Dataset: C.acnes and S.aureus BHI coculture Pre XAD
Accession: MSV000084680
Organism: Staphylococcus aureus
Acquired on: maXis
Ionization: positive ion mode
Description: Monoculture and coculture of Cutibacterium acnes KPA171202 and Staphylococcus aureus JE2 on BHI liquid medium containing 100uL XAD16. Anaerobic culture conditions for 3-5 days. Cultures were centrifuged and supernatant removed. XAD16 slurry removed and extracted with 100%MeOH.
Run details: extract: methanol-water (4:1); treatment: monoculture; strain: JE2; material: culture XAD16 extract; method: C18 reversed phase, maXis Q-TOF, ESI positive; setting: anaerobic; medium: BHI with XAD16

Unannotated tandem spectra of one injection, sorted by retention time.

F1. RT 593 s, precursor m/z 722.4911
439.2005 ... 17
495.2644 ... 87
496.2670 ... 25
497.2688 ... 4
551.3269 ... 100
552.3309 ... 33
553.3316 ... 6
607.3896 ... 76
608.3924 ... 30
609.3948 ... 5
663.4520 ... 39
664.4548 ... 16
685.4329 ... 95
686.4404 ... 5

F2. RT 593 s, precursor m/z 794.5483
132.1023 ... 18
439.2017 ... 9
495.2666 ... 73
496.2698 ... 23
497.2715 ... 5
551.3279 ... 100
552.3328 ... 31
553.3350 ... 5
607.3925 ... 94
608.3951 ... 36
609.3960 ... 8
663.4538 ... 68
664.4552 ... 26
665.4619 ... 9

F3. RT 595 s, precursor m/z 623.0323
289.9421 ... 7
331.9535 ... 10
351.9603 ... 9
393.9722 ... 19
413.9777 ... 14
415.9734 ... 13
455.9888 ... 19
457.9874 ... 5
475.9946 ... 20
477.9903 ... 38
540.0075 ... 96
541.0111 ... 13
558.0185 ... 31
623.0325 ... 100

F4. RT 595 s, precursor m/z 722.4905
439.2036 ... 17
440.2049 ... 5
495.2662 ... 90
496.2689 ... 28
551.3288 ... 100
552.3323 ... 37
553.3350 ... 7
607.3919 ... 76
608.3947 ... 31
609.3992 ... 7
663.4547 ... 40
664.4580 ... 20
685.4365 ... 98
686.4379 ... 6

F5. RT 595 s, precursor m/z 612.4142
117.0917 ... 13
175.1331 ... 22
198.1185 ... 7
233.1742 ... 23
255.1539 ... 7
291.2273 ... 7
313.2025 ... 12
389.2527 ... 28
390.2443 ... 8
447.2964 ... 26
505.3364 ... 17
506.3684 ... 7
564.3892 ... 7
612.4167 ... 100

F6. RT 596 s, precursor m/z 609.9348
117.0913 ... 38
175.1334 ... 46
186.1225 ... 15
233.1745 ... 44
291.2148 ... 18
331.2117 ... 48
389.2499 ... 82
447.2895 ... 100
448.2955 ... 19
495.2641 ... 17
503.3177 ... 23
505.3329 ... 57
563.3676 ... 27
608.4006 ... 26

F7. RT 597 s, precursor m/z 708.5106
244.1278 ... 27
439.1975 ... 13
495.2643 ... 83
496.2692 ... 31
497.2674 ... 7
551.3284 ... 100
552.3294 ... 38
553.3505 ... 7
607.3895 ... 81
608.3903 ... 34
609.3989 ... 10
663.4492 ... 43
664.4648 ... 22
665.4621 ... 9

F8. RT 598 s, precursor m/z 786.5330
105.0734 ... 2
123.0920 ... 3
124.0872 ... 100
125.0824 ... 27
439.2023 ... 2
495.2658 ... 8
496.2684 ... 7
551.3264 ... 16
552.3344 ... 9
607.3887 ... 15
608.3948 ... 7
663.4560 ... 7
664.4504 ... 4
665.4630 ... 3

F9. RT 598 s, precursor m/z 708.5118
159.1193 ... 5
244.1298 ... 17
439.2013 ... 18
440.2048 ... 8
495.2638 ... 97
496.2719 ... 38
551.3289 ... 100
552.3343 ... 27
553.3331 ... 8
607.3876 ... 72
608.3937 ... 29
609.4056 ... 8
663.4520 ... 61
664.4555 ... 23

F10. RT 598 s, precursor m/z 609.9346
99.0826 ... 26
117.0905 ... 69
175.1299 ... 57
233.1755 ... 49
313.1968 ... 28
331.2119 ... 23
371.2401 ... 34
389.2513 ... 73
390.2516 ... 19
447.2917 ... 100
448.2911 ... 26
505.3332 ... 52
563.3672 ... 27
608.4072 ... 20

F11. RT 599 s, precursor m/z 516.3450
157.1216 ... 10
197.0780 ... 7
215.0949 ... 4
347.1465 ... 7
348.1357 ... 4
371.2430 ... 6
394.1260 ... 7
403.2025 ... 60
404.2089 ... 10
459.2711 ... 10
460.2718 ... 4
479.5117 ... 5
495.8205 ... 5
516.3461 ... 100

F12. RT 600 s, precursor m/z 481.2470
110.1045 ... 5
123.0801 ... 6
155.0861 ... 5
165.0825 ... 5
202.1235 ... 7
293.1884 ... 5
332.0706 ... 5
425.1949 ... 7
433.2159 ... 11
434.2079 ... 5
447.2572 ... 7
479.1807 ... 5
479.2712 ... 7
481.2466 ... 100

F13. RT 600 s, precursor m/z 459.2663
135.1162 ... 8
147.0633 ... 8
147.1147 ... 10
167.1204 ... 7
195.1148 ... 10
251.0484 ... 10
291.0795 ... 92
292.0782 ... 18
347.1386 ... 100
348.1512 ... 9
403.2022 ... 48
404.2033 ... 11
457.2856 ... 16
457.3464 ... 39

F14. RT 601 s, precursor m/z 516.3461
115.0751 ... 8
157.1263 ... 15
193.0512 ... 6
211.0702 ... 6
215.1668 ... 6
253.0577 ... 6
347.1357 ... 9
353.2348 ... 8
403.2013 ... 24
429.2834 ... 9
459.2755 ... 11
513.4125 ... 6
514.3939 ... 7
516.3455 ... 100

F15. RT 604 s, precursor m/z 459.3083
149.0211 ... 1
149.1308 ... 1
165.1602 ... 1
171.1029 ... 1
182.1224 ... 1
196.1665 ... 1
213.0406 ... 1
219.1667 ... 1
312.1501 ... 1
360.1542 ... 1
457.2116 ... 1
457.3506 ... 23
459.3076 ... 100

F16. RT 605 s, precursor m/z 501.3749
121.1011 ... 4
188.0714 ... 4
191.0626 ... 4
203.0854 ... 3
214.0663 ... 3
266.1122 ... 5
274.0716 ... 4
283.0986 ... 4
439.1750 ... 3
461.2727 ... 4
485.2982 ... 4
499.3029 ... 11
499.3691 ... 5
501.3767 ... 100

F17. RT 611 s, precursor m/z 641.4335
117.0918 ... 19
175.1305 ... 21
262.1417 ... 10
280.1544 ... 39
283.2583 ... 11
313.1956 ... 17
331.2085 ... 12
389.2487 ... 20
447.2909 ... 23
477.3149 ... 13
505.3324 ... 12
563.3695 ... 11
621.4106 ... 11
641.4359 ... 100

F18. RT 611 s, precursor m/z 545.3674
157.1214 ... 8
158.1226 ... 4
177.0938 ... 4
183.0638 ... 6
184.0730 ... 4
215.1630 ... 6
372.2458 ... 4
429.2813 ... 6
437.2154 ... 4
482.3868 ... 5
505.3504 ... 4
543.2997 ... 5
543.3794 ... 5
545.3676 ... 100

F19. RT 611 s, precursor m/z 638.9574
175.1282 ... 77
233.1747 ... 88
234.1514 ... 38
262.1471 ... 30
280.1545 ... 100
291.2137 ... 38
331.2072 ... 33
389.2475 ... 93
447.2930 ... 98
448.2944 ... 34
477.3129 ... 41
505.3340 ... 34
563.3812 ... 74
621.4053 ... 34

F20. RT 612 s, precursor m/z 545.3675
115.0773 ... 2
117.0871 ... 2
119.0874 ... 3
132.1023 ... 3
157.1224 ... 8
159.1384 ... 2
247.1172 ... 2
295.1868 ... 3
370.2570 ... 2
371.2411 ... 3
411.2796 ... 3
429.2807 ... 2
543.3808 ... 3
545.3666 ... 100

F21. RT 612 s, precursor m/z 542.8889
157.1226 ... 100
177.0866 ... 28
215.1656 ... 33
251.1870 ... 16
256.2648 ... 17
273.2046 ... 16
311.2970 ... 31
370.2586 ... 24
371.2419 ... 43
432.2348 ... 18
482.3879 ... 43
487.3268 ... 22
540.5256 ... 29
541.3498 ... 14

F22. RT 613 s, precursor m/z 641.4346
117.0917 ... 13
175.1307 ... 12
186.1255 ... 10
280.1553 ... 28
281.1603 ... 9
313.1986 ... 9
331.2125 ... 10
389.2529 ... 23
447.2928 ... 18
477.3191 ... 14
505.3418 ... 21
563.3798 ... 10
621.4170 ... 9
641.4392 ... 100

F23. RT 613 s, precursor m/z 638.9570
115.0739 ... 25
117.0902 ... 71
175.1352 ... 71
233.1763 ... 65
255.1581 ... 29
280.1536 ... 79
291.2155 ... 28
298.1676 ... 29
331.2105 ... 42
389.2473 ... 81
447.2911 ... 100
448.2975 ... 32
505.3350 ... 58
563.3771 ... 55

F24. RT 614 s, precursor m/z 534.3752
117.0930 ... 23
157.1240 ... 100
158.1299 ... 42
215.1626 ... 34
216.1710 ... 27
281.3025 ... 32
282.2779 ... 91
299.3019 ... 34
403.2217 ... 35
429.2815 ... 51
489.2674 ... 29
531.3816 ... 29
531.4827 ... 43
532.4899 ... 33

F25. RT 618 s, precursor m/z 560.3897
163.1128 ... 9
208.1343 ... 8
236.1261 ... 14
254.1344 ... 29
305.1696 ... 8
336.1461 ... 7
388.2452 ... 19
403.1994 ... 11
448.2616 ... 18
449.2693 ... 8
500.3708 ... 25
501.3708 ... 18
558.3785 ... 26
560.3884 ... 100

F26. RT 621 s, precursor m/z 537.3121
119.0864 ... 4
147.1183 ... 6
163.1110 ... 5
180.1397 ... 3
190.1227 ... 10
208.1374 ... 6
236.1267 ... 13
254.1402 ... 12
281.2954 ... 14
282.2786 ... 100
283.2816 ... 13
299.3032 ... 16
300.3070 ... 5
537.3074 ... 17

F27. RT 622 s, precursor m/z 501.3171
97.1045 ... 4
121.0196 ... 3
123.0450 ... 3
123.1026 ... 4
128.1032 ... 3
193.0172 ... 3
218.1111 ... 3
227.0269 ... 3
251.1091 ... 4
302.1768 ... 3
461.2568 ... 5
461.2921 ... 5
485.2997 ... 4
501.3239 ... 100

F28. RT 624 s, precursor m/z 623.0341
289.9430 ... 7
331.9524 ... 13
351.9589 ... 8
393.9717 ... 22
413.9751 ... 13
415.9724 ... 13
455.9865 ... 18
475.9933 ... 23
477.9887 ... 37
478.9833 ... 6
540.0058 ... 95
541.0054 ... 11
558.0167 ... 32
623.0320 ... 100

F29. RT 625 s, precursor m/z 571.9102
118.0888 ... 23
157.1213 ... 100
177.1313 ... 24
215.1704 ... 50
239.0587 ... 27
241.0704 ... 28
283.2578 ... 39
297.1376 ... 24
311.2875 ... 22
312.2881 ... 22
313.3229 ... 24
429.2778 ... 25
568.5850 ... 22
569.4137 ... 30

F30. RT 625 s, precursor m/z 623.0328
289.9435 ... 8
331.9538 ... 14
351.9597 ... 9
393.9705 ... 20
413.9763 ... 15
415.9748 ... 15
455.9897 ... 18
457.9826 ... 9
475.9943 ... 22
477.9913 ... 38
540.0067 ... 100
541.0085 ... 11
558.0166 ... 35
623.0322 ... 97

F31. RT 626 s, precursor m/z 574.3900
132.1051 ... 2
157.1228 ... 17
215.1617 ... 4
241.0722 ... 3
295.1950 ... 2
353.2305 ... 2
371.2337 ... 3
389.2514 ... 3
411.2729 ... 3
429.2856 ... 4
487.3177 ... 2
553.3573 ... 3
572.0288 ... 3
574.3859 ... 100

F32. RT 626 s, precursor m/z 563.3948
157.1225 ... 100
197.0842 ... 19
215.1655 ... 23
281.2943 ... 18
282.2790 ... 98
299.3052 ... 31
310.3115 ... 58
311.3155 ... 21
327.3374 ... 50
429.2784 ... 17
560.4002 ... 18
560.5237 ... 42
561.3878 ... 23
561.5271 ... 22

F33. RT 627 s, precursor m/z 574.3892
157.1212 ... 12
158.1201 ... 2
169.0479 ... 2
215.1626 ... 5
241.0672 ... 4
295.1881 ... 2
353.2231 ... 2
371.2334 ... 4
429.2925 ... 3
447.3009 ... 2
487.3269 ... 2
488.3318 ... 2
572.0300 ... 2
574.3879 ... 100

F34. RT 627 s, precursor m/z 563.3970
157.1230 ... 59
215.1642 ... 15
281.2940 ... 19
282.2763 ... 57
299.3030 ... 30
310.3094 ... 69
327.3391 ... 47
371.2363 ... 23
429.2869 ... 16
487.3178 ... 15
560.4111 ... 29
560.5195 ... 100
561.3917 ... 29
561.5236 ... 44

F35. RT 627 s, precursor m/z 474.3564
133.1044 ... 3
155.0713 ... 7
170.0251 ... 4
195.1078 ... 4
268.1239 ... 3
275.1649 ... 3
312.2077 ... 3
362.2301 ... 25
363.2329 ... 4
386.1936 ... 4
432.2099 ... 5
471.3618 ... 23
472.3679 ... 7
474.3523 ... 100

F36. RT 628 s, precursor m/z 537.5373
281.2927 ... 18
282.2786 ... 100
283.2815 ... 20
299.3045 ... 13

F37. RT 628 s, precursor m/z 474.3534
101.0583 ... 4
155.0732 ... 4
180.1020 ... 4
223.1845 ... 3
250.1095 ... 11
287.1468 ... 3
312.1798 ... 4
362.2295 ... 46
363.2311 ... 6
372.2396 ... 3
432.2009 ... 8
471.3712 ... 13
472.3592 ... 11
474.3530 ... 100

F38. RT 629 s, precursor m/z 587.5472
101.0986 ... 27
103.0447 ... 30
121.1056 ... 24
132.1001 ... 33
177.0919 ... 28
197.0849 ... 32
239.1717 ... 26
301.2847 ... 31
321.2023 ... 35
393.9622 ... 42
455.9673 ... 33
558.0300 ... 100
559.0408 ... 56
585.3641 ... 27

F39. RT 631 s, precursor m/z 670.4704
117.0909 ... 25
175.1359 ... 28
186.1227 ... 27
233.1730 ... 45
281.2965 ... 49
282.2832 ... 54
299.3037 ... 100
300.3084 ... 29
389.2545 ... 38
447.2912 ... 35
505.3350 ... 51
537.5287 ... 51
538.5364 ... 23
563.3792 ... 34

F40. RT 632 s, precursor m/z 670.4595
117.0923 ... 42
175.1329 ... 38
233.1752 ... 36
281.3047 ... 30
282.2855 ... 42
299.3109 ... 46
389.2565 ... 43
447.2877 ... 32
503.3269 ... 22
505.3380 ... 27
537.5365 ... 37
563.3820 ... 20
621.4207 ... 23
670.4631 ... 100

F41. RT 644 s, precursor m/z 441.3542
100.0741 ... 5
118.1215 ... 4
135.0030 ... 5
138.0956 ... 6
145.1035 ... 5
149.0200 ... 6
152.1574 ... 5
159.1233 ... 4
198.0949 ... 5
201.0497 ... 5
211.1030 ... 5
381.2822 ... 4
439.3240 ... 5
441.3534 ... 100

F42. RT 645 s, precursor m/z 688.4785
213.0790 ... 8
216.1377 ... 7
234.1441 ... 6
244.1334 ... 11
262.1381 ... 7
308.1478 ... 18
309.1478 ... 10
516.3293 ... 11
576.3481 ... 21
628.4546 ... 28
629.4575 ... 14
685.4299 ... 23
686.4375 ... 27
688.4703 ... 100

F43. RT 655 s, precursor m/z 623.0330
331.9538 ... 11
333.9521 ... 7
351.9597 ... 9
393.9730 ... 17
413.9763 ... 12
415.9717 ... 10
455.9864 ... 17
457.9840 ... 7
475.9927 ... 20
477.9889 ... 30
540.0056 ... 94
541.0071 ... 15
558.0154 ... 27
623.0293 ... 100

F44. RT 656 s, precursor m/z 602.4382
117.0934 ... 10
153.0895 ... 5
165.0237 ... 5
233.1738 ... 11
331.2347 ... 5
376.1721 ... 6
378.1934 ... 5
447.2921 ... 6
488.3024 ... 12
489.2927 ... 5
490.3166 ... 30
546.3665 ... 5
600.4153 ... 26
602.4346 ... 100

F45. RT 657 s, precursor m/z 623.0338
269.9367 ... 8
289.9401 ... 8
331.9517 ... 14
351.9584 ... 11
393.9708 ... 20
413.9774 ... 14
415.9726 ... 10
455.9860 ... 18
475.9911 ... 28
477.9886 ... 43
540.0050 ... 100
541.0073 ... 11
558.0169 ... 34
623.0309 ... 99

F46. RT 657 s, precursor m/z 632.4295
115.0756 ... 4
157.1211 ... 27
158.1256 ... 8
215.1652 ... 10
233.1752 ... 6
296.1971 ... 4
353.2349 ... 5
371.2410 ... 7
411.2704 ... 5
429.2833 ... 4
487.3160 ... 4
505.3277 ... 6
629.5698 ... 5
632.4258 ... 100

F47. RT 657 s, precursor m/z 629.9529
117.0889 ... 18
157.1232 ... 100
158.1263 ... 10
159.1361 ... 10
175.1329 ... 21
215.1669 ... 26
231.1580 ... 10
255.1708 ... 12
353.2344 ... 22
371.2413 ... 28
429.2864 ... 19
430.3383 ... 14
469.2996 ... 14
621.4121 ... 15

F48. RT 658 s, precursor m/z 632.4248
115.0736 ... 7
157.1252 ... 30
206.1308 ... 4
215.1744 ... 7
235.1437 ... 4
273.1871 ... 4
353.2394 ... 6
371.2330 ... 8
429.2252 ... 3
429.2891 ... 5
487.3129 ... 4
629.4824 ... 5
629.5428 ... 4
632.4160 ... 100

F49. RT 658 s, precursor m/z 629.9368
99.0857 ... 28
115.0795 ... 37
157.1277 ... 100
158.1321 ... 19
215.1708 ... 20
255.1618 ... 20
273.2055 ... 24
275.0581 ... 21
295.2009 ... 27
353.2255 ... 20
371.2244 ... 24
371.2608 ... 22
429.2861 ... 38
487.3092 ... 20

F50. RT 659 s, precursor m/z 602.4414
136.0748 ... 8
146.0891 ... 7
207.0758 ... 6
322.1245 ... 7
413.2492 ... 7
434.2532 ... 6
486.3159 ... 7
488.3040 ... 12
490.3101 ... 33
491.3146 ... 14
543.4284 ... 7
600.4224 ... 12
600.4998 ... 7
602.4325 ... 100

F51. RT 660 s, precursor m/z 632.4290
157.1212 ... 8
177.1187 ... 2
206.1388 ... 2
215.1645 ... 4
255.1545 ... 1
273.2047 ... 2
295.1854 ... 2
353.2347 ... 1
371.2403 ... 1
389.2519 ... 1
411.2719 ... 1
429.2823 ... 3
430.2842 ... 1
632.4301 ... 100

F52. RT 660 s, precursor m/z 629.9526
115.0767 ... 12
117.0938 ... 11
157.1213 ... 100
158.1234 ... 13
175.1320 ... 16
206.1420 ... 17
215.1623 ... 45
233.1723 ... 12
273.2042 ... 13
295.1882 ... 12
353.2303 ... 10
371.2428 ... 16
429.2768 ... 16
469.3147 ... 9

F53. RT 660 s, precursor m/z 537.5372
281.2988 ... 12
282.2804 ... 100
283.2825 ... 16
299.3063 ... 14
300.3094 ... 3
537.5403 ... 3

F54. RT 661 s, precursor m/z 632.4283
115.0740 ... 2
117.0913 ... 1
157.1229 ... 11
158.1260 ... 1
206.1371 ... 2
215.1628 ... 4
235.1581 ... 1
353.2337 ... 1
371.2437 ... 2
429.2805 ... 2
487.3257 ... 1
585.3937 ... 1
611.4123 ... 1
632.4300 ... 100

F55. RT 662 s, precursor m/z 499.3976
166.0870 ... 5
200.1439 ... 4
226.2557 ... 4
231.1367 ... 5
295.1515 ... 5
312.1814 ... 4
315.1533 ... 5
334.2450 ... 5
355.1116 ... 6
438.2674 ... 4
454.2493 ... 5
497.3391 ... 7
497.3717 ... 7
499.3964 ... 100

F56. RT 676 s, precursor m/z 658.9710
99.0813 ... 16
115.0761 ... 45
157.1224 ... 100
158.1238 ... 16
177.1201 ... 16
215.1617 ... 33
233.1734 ... 17
291.2211 ... 18
331.2458 ... 31
371.2412 ... 22
429.2833 ... 45
487.3255 ... 29
488.3263 ... 20
621.4169 ... 23

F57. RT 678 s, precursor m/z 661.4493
115.0759 ... 2
157.1241 ... 12
158.1254 ... 2
159.1368 ... 2
177.1199 ... 3
215.1635 ... 4
295.1902 ... 2
331.2502 ... 2
353.2291 ... 2
371.2377 ... 2
429.2786 ... 3
527.3608 ... 1
659.5037 ... 3
661.4467 ... 100

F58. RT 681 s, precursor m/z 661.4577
115.0780 ... 20
117.0939 ... 19
157.1224 ... 78
158.1262 ... 28
177.1182 ... 17
206.1365 ... 30
215.1625 ... 69
233.1851 ... 16
295.1829 ... 13
371.2300 ... 13
411.2779 ... 14
429.2887 ... 12
430.2887 ... 19
659.5005 ... 100

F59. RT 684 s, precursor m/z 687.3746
109.1024 ... 29
154.0870 ... 27
165.0720 ... 26
177.1124 ... 28
201.1225 ... 25
223.0591 ... 31
266.0994 ... 25
299.0529 ... 47
300.0643 ... 26
355.0684 ... 34
356.0677 ... 24
481.2456 ... 57
531.3613 ... 33
685.4276 ... 100

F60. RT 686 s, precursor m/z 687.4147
224.0833 ... 5
269.1170 ... 5
299.0655 ... 6
300.0681 ... 6
355.0631 ... 5
449.1895 ... 5
645.3707 ... 5
685.4434 ... 22
687.4241 ... 100

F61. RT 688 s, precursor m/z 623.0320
289.9427 ... 8
291.9334 ... 9
331.9559 ... 17
351.9613 ... 12
393.9782 ... 19
413.9783 ... 9
415.9704 ... 13
455.9784 ... 19
475.9956 ... 23
477.9871 ... 48
540.0044 ... 96
541.0063 ... 18
558.0155 ... 30
623.0319 ... 100

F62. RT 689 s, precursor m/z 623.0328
309.9519 ... 6
329.9564 ... 6
331.9541 ... 8
393.9691 ... 14
395.9618 ... 7
413.9814 ... 11
415.9704 ... 10
455.9922 ... 9
475.9944 ... 24
477.9882 ... 34
540.0048 ... 70
541.0042 ... 11
558.0110 ... 29
623.0301 ... 100

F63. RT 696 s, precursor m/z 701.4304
229.1514 ... 4
275.1184 ... 3
354.0548 ... 3
383.1485 ... 4
409.2349 ... 4
429.2759 ... 3
468.2356 ... 3
559.5238 ... 3
656.3859 ... 3
667.2205 ... 3
699.2551 ... 7
701.4258 ... 100

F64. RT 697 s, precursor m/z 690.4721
157.1247 ... 12
215.1673 ... 5
233.1797 ... 5
255.1601 ... 3
273.2070 ... 6
331.2523 ... 3
353.2364 ... 3
373.2656 ... 3
411.2701 ... 3
429.2863 ... 11
585.3954 ... 4
679.4654 ... 4
688.4650 ... 4
690.4713 ... 100

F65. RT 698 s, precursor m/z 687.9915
115.0774 ... 13
117.0923 ... 11
157.1235 ... 100
158.1315 ... 28
177.1178 ... 11
215.1642 ... 30
291.2310 ... 11
293.2040 ... 12
353.2297 ... 14
371.2425 ... 16
429.2801 ... 14
487.3240 ... 12
685.4417 ... 34
686.4396 ... 16

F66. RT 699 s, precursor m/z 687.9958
99.0796 ... 9
115.0751 ... 10
157.1226 ... 100
206.1381 ... 21
215.1634 ... 34
216.1668 ... 9
234.1712 ... 9
353.2315 ... 10
371.2462 ... 12
429.2754 ... 11
469.3140 ... 9
527.3433 ... 9
685.4176 ... 11
686.4373 ... 11

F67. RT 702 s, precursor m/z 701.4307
171.0231 ... 3
286.0076 ... 4
300.0851 ... 4
324.1922 ... 4
357.2359 ... 3
400.0494 ... 3
480.2781 ... 4
699.4196 ... 33
701.4290 ... 100

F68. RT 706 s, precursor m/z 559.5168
149.1364 ... 5
296.0099 ... 5
557.1924 ... 5
557.4391 ... 66
559.5154 ... 100

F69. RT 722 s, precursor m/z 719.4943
157.1209 ... 39
159.1414 ... 7
215.1624 ... 15
216.1585 ... 8
251.1805 ... 7
268.1360 ... 8
273.2029 ... 12
293.1960 ... 6
429.2674 ... 9
429.2917 ... 13
527.3611 ... 9
716.5416 ... 6
717.5273 ... 6
719.4946 ... 100

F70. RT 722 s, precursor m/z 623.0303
289.9434 ... 12
331.9557 ... 18
393.9767 ... 19
413.9825 ... 13
415.9680 ... 12
455.9756 ... 12
475.9887 ... 26
477.9942 ... 42
538.0106 ... 11
540.0094 ... 100
541.0233 ... 15
558.0217 ... 36
559.0173 ... 12
623.0317 ... 81

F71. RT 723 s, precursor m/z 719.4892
115.0702 ... 5
157.1222 ... 18
215.1618 ... 13
235.1676 ... 6
273.2094 ... 12
331.2543 ... 6
371.2440 ... 5
389.2570 ... 5
411.2759 ... 5
429.2808 ... 8
487.3260 ... 7
527.3479 ... 6
717.6135 ... 6
719.4979 ... 100

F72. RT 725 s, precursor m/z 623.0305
251.0291 ... 11
329.9653 ... 11
331.9478 ... 17
393.9573 ... 33
415.9742 ... 14
455.9915 ... 36
475.9962 ... 36
477.9895 ... 34
478.9935 ... 14
540.0043 ... 100
541.0105 ... 26
558.0054 ... 20
620.5015 ... 11
623.0319 ... 89

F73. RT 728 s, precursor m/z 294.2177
125.0706 ... 20
126.0757 ... 6
134.0982 ... 6
137.0662 ... 19
162.0882 ... 7
163.0792 ... 8
193.1323 ... 7
216.0034 ... 5
221.1636 ... 27
237.1213 ... 6
239.1372 ... 7
247.1442 ... 31
249.1578 ... 100
250.1644 ... 9

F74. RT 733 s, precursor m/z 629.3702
95.0455 ... 5
209.0845 ... 5
281.0943 ... 5
323.2077 ... 5
573.4680 ... 5
585.5365 ... 5
627.3514 ... 13
629.3734 ... 100

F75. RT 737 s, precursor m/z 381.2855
112.0789 ... 24
126.0931 ... 16
127.0950 ... 11
176.0677 ... 15
180.1019 ... 20
225.1597 ... 9
234.1124 ... 36
235.1131 ... 13
236.1193 ... 9
250.1428 ... 9
279.1678 ... 19
291.1691 ... 56
336.2283 ... 47
381.2841 ... 100

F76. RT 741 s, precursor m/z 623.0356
176.0660 ... 13
190.9762 ... 14
331.9624 ... 13
333.9507 ... 16
349.9570 ... 19
351.9690 ... 24
393.9716 ... 30
475.9933 ... 23
477.9861 ... 45
494.0102 ... 16
540.0054 ... 100
541.0061 ... 35
558.0229 ... 39
621.4102 ... 21

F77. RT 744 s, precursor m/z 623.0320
131.0070 ... 27
202.9920 ... 16
243.9379 ... 16
331.9485 ... 21
393.9707 ... 62
413.9675 ... 28
415.9731 ... 20
455.9798 ... 17
475.9976 ... 28
477.9905 ... 68
540.0008 ... 100
558.0244 ... 41
621.4196 ... 21
623.0320 ... 79

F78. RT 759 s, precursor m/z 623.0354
289.9412 ... 24
291.9408 ... 16
393.9779 ... 19
413.9803 ... 21
415.9701 ... 30
450.1562 ... 15
455.9804 ... 19
475.9958 ... 26
477.9988 ... 34
540.0021 ... 95
541.0010 ... 19
558.0134 ... 44
621.3558 ... 17
623.0300 ... 100

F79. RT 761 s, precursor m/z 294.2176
109.0416 ... 13
125.0706 ... 45
134.0993 ... 10
137.0714 ... 32
191.1152 ... 18
193.1336 ... 13
221.1639 ... 41
222.1617 ... 10
237.1221 ... 10
247.1431 ... 35
249.1577 ... 100
250.1640 ... 11
292.2042 ... 12
294.2182 ... 62

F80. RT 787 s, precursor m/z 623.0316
289.9454 ... 6
331.9548 ... 14
351.9618 ... 8
353.9536 ... 6
393.9720 ... 21
413.9788 ... 11
415.9750 ... 17
455.9871 ... 19
475.9956 ... 25
477.9919 ... 39
540.0075 ... 95
541.0066 ... 11
558.0157 ... 30
623.0355 ... 100

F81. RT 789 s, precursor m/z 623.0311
289.9424 ... 6
331.9478 ... 11
351.9602 ... 8
393.9672 ... 21
413.9749 ... 12
415.9673 ... 10
455.9888 ... 21
457.9819 ... 7
475.9976 ... 15
477.9910 ... 42
540.0064 ... 100
541.0085 ... 13
558.0188 ... 32
623.0311 ... 100

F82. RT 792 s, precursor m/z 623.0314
289.9427 ... 8
331.9541 ... 13
351.9597 ... 10
393.9716 ... 25
413.9780 ... 16
415.9742 ... 15
455.9876 ... 20
457.9851 ... 8
475.9946 ... 25
477.9904 ... 40
540.0065 ... 100
541.0071 ... 15
558.0168 ... 35
623.0316 ... 91

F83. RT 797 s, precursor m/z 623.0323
289.9456 ... 7
331.9540 ... 13
351.9598 ... 10
393.9701 ... 24
413.9773 ... 15
415.9731 ... 16
455.9879 ... 18
457.9823 ... 7
475.9938 ... 21
477.9894 ... 39
540.0059 ... 100
541.0103 ... 12
558.0157 ... 33
623.0306 ... 91

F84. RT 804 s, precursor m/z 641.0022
171.1291 ... 16
197.1320 ... 18
258.0735 ... 17
267.1653 ... 16
341.0163 ... 18
374.3620 ... 16
474.4725 ... 17
512.3888 ... 17
537.7329 ... 24
539.9951 ... 25
565.7696 ... 23
594.8414 ... 18
602.0225 ... 100
622.0375 ... 45

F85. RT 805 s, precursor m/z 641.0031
152.0561 ... 30
186.1203 ... 12
244.1300 ... 17
331.9170 ... 14
382.4519 ... 12
434.9550 ... 12
491.7837 ... 10
492.1061 ... 12
517.9990 ... 16
538.6932 ... 12
540.0064 ... 11
566.2164 ... 13
602.0276 ... 100
622.0259 ... 32

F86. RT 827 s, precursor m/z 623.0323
289.9423 ... 7
331.9537 ... 11
351.9604 ... 9
393.9717 ... 25
395.9653 ... 5
413.9783 ... 15
415.9739 ... 13
455.9877 ... 19
475.9943 ... 24
477.9913 ... 38
540.0084 ... 98
541.0117 ... 12
558.0175 ... 33
623.0349 ... 100

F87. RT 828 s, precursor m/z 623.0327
289.9442 ... 7
331.9567 ... 13
351.9632 ... 10
393.9710 ... 22
413.9824 ... 16
415.9759 ... 13
455.9910 ... 21
457.9824 ... 7
475.9983 ... 26
477.9944 ... 39
540.0106 ... 100
541.0140 ... 12
558.0249 ... 35
623.0378 ... 95

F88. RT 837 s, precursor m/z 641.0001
349.9220 ... 26
355.1199 ... 18
602.0209 ... 100
603.0098 ... 24
622.0217 ... 20

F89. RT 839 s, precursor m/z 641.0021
244.9855 ... 11
461.7728 ... 12
559.2434 ... 14
565.7562 ... 11
582.0109 ... 14
602.0244 ... 100
603.0205 ... 15
641.0089 ... 18
